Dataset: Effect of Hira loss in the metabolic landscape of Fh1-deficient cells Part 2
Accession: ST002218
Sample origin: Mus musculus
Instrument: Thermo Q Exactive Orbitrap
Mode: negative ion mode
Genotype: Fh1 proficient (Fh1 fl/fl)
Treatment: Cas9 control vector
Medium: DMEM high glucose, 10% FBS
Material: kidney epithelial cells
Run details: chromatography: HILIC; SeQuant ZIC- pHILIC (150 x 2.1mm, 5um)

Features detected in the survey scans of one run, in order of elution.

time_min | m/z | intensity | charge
9.37 | 216.088 | 1.1e5 | -
9.37 | 369.085 | 1.1e5 | -
9.37 | 690.167 | 9.6e4 | -
9.37 | 264.161 | 9.1e4 | -
9.37 | 375.154 | 8.7e4 | -
9.39 | 547.169 | 9.5e5 | 1
9.39 | 211.001 | 3.6e5 | -
9.39 | 391.065 | 3.3e5 | -
9.39 | 83.014 | 1.2e5 | -
9.39 | 215.044 | 1.2e5 | -
9.39 | 525.219 | 1.1e5 | -
9.39 | 172.993 | 9.1e4 | -
9.39 | 283.030 | 8.6e4 | -
9.41 | 143.035 | 7.8e5 | -
9.41 | 180.060 | 3.4e5 | 1
9.41 | 360.123 | 3.1e5 | -
9.41 | 116.080 | 2.5e5 | -
9.41 | 80.917 | 1.7e5 | -
9.41 | 174.077 | 1.3e5 | -
9.41 | 221.150 | 1.3e5 | -
9.41 | 465.198 | 1.2e5 | -
9.43 | 117.019 | 8.9e5 | -
9.43 | 260.980 | 7.8e5 | -
9.43 | 310.115 | 4.0e5 | -
9.43 | 265.048 | 3.8e5 | -
9.43 | 368.156 | 2.2e5 | -
9.43 | 218.078 | 1.9e5 | -
9.43 | 78.919 | 1.7e5 | -
9.43 | 166.975 | 1.5e5 | -
9.43 | 313.051 | 1.5e5 | -
9.43 | 290.088 | 1.4e5 | -
9.43 | 225.062 | 9.9e4 | -
9.43 | 153.017 | 8.1e4 | -
9.43 | 78.959 | 7.8e4 | -
9.43 | 125.061 | 7.6e4 | -
9.45 | 124.002 | 5.9e5 | -
9.45 | 199.001 | 4.9e5 | -
9.45 | 176.056 | 3.0e5 | -
9.45 | 278.982 | 2.3e5 | -
9.45 | 379.065 | 2.3e5 | -
9.45 | 482.092 | 1.7e5 | -
9.45 | 326.053 | 8.3e4 | -
9.48 | 382.049 | 3.3e5 | -
9.48 | 194.049 | 3.2e5 | -
9.48 | 415.103 | 3.2e5 | 1
9.48 | 206.010 | 2.0e5 | -
9.48 | 242.104 | 2.0e5 | -
9.48 | 218.010 | 1.5e5 | -
9.48 | 273.000 | 1.3e5 | -
9.48 | 374.113 | 1.2e5 | -
9.50 | 305.045 | 5.7e5 | -
9.50 | 436.114 | 4.8e5 | -
9.50 | 433.114 | 4.2e5 | 1
9.50 | 431.091 | 1.8e5 | -
9.50 | 79.956 | 1.6e5 | -
9.50 | 221.984 | 1.5e5 | -
9.50 | 472.118 | 1.4e5 | -
9.50 | 149.097 | 1.1e5 | -
9.50 | 121.051 | 9.0e4 | -
9.50 | 99.020 | 8.5e4 | -
9.52 | 521.034 | 3.6e5 | -
9.52 | 585.125 | 3.0e5 | -
9.52 | 710.140 | 1.6e5 | -
9.52 | 107.050 | 1.5e5 | -
9.52 | 492.121 | 9.8e4 | -
9.52 | 324.016 | 9.5e4 | -
9.52 | 219.103 | 7.8e4 | -
9.52 | 472.014 | 7.7e4 | -
9.54 | 306.067 | 4.7e5 | -
9.54 | 124.025 | 2.0e5 | -
9.54 | 646.049 | 1.7e5 | -
9.54 | 771.064 | 1.5e5 | -
9.54 | 263.071 | 1.3e5 | -
9.54 | 460.111 | 1.1e5 | -
9.54 | 835.156 | 1.1e5 | -
9.54 | 111.045 | 9.4e4 | -
9.54 | 251.148 | 8.2e4 | -
9.56 | 749.082 | 5.4e5 | -
9.56 | 123.993 | 4.7e5 | -
9.56 | 123.970 | 3.7e5 | -
9.56 | 874.097 | 3.6e5 | -
9.56 | 164.000 | 1.4e5 | -
9.56 | 876.095 | 1.3e5 | -
9.56 | 167.054 | 7.4e4 | -
9.58 | 624.067 | 7.7e5 | 1
9.58 | 124.046 | 3.6e5 | -
9.58 | 374.037 | 1.8e5 | -
9.58 | 751.079 | 1.7e5 | -
9.58 | 243.985 | 1.6e5 | -
9.58 | 137.024 | 1.1e5 | -
9.58 | 137.001 | 8.8e4 | -
9.60 | 305.075 | 9.0e5 | -
9.60 | 211.134 | 1.2e5 | -
9.60 | 135.082 | 1.2e5 | -
9.60 | 632.143 | 1.1e5 | -
9.62 | 79.958 | 8.2e5 | -
9.62 | 98.025 | 7.7e5 | -
9.62 | 756.156 | 2.5e5 | -
9.62 | 106.981 | 2.1e5 | -
9.62 | 112.041 | 1.7e5 | -
